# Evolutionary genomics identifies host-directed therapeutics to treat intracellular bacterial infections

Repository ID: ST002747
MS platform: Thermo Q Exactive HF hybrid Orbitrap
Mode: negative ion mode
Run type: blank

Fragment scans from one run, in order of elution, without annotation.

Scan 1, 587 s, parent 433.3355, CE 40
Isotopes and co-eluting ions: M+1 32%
59.0125, int 100; 150.1776, int 18; 301.7823, int 31; 363.3242, int 18

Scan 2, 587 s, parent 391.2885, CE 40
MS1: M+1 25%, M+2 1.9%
59.0125, int 100

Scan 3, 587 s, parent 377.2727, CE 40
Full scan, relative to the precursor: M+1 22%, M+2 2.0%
51.9242, int 57; 78.8822, int 66; 231.0926, int 56; 301.7801, int 100

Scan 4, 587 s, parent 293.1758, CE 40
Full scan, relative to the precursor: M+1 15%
79.9565, int 6; 96.9586, int 37; 136.0883, int 21; 177.0922, int 6; 192.1157, int 21; 193.1595, int 38; 205.1242, int 9; 220.1465, int 55; 221.1542, int 100; 221.1767, int 8; 236.1053, int 70; 249.1868, int 13; 274.8843, int 5; 293.1777, int 61

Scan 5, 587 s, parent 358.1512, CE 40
59.0127, int 100; 74.9872, int 26; 83.8975, int 27; 184.0424, int 71; 186.1913, int 30; 216.2744, int 32; 238.2714, int 30; 298.1302, int 34; 301.7767, int 53; 301.8083, int 38

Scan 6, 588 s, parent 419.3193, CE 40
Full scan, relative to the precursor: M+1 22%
55.0266, int 30; 59.0128, int 100; 76.9538, int 32; 153.9839, int 36; 240.1585, int 37; 301.7995, int 48

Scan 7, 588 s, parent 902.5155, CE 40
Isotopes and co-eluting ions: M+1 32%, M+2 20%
83.0239, int 100; 117.6688, int 29; 165.5511, int 35; 211.3678, int 37; 213.5791, int 36; 301.8009, int 49

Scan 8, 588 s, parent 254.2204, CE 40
50.4392, int 7; 73.7471, int 7; 75.4344, int 8; 85.5390, int 7; 95.8496, int 8; 109.2434, int 6; 116.8710, int 8; 229.5117, int 7; 254.2209, int 100

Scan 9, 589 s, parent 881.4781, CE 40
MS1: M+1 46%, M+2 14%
61.9870, int 100

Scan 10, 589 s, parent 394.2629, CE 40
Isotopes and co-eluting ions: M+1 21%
53.0565, int 16; 59.0127, int 26; 61.9580, int 17; 61.9871, int 100; 101.9961, int 16; 138.1320, int 15; 162.8079, int 18; 301.8059, int 70; 312.1675, int 21

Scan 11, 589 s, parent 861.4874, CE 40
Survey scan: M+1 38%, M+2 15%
61.9873, int 84; 63.4003, int 85; 92.5526, int 91; 96.2856, int 91; 149.4948, int 89; 153.6975, int 87; 173.7081, int 100; 175.6490, int 79

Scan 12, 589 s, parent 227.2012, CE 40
53.6779, int 8; 102.6241, int 7; 127.4131, int 7; 153.7299, int 7; 156.0118, int 8; 227.2011, int 100
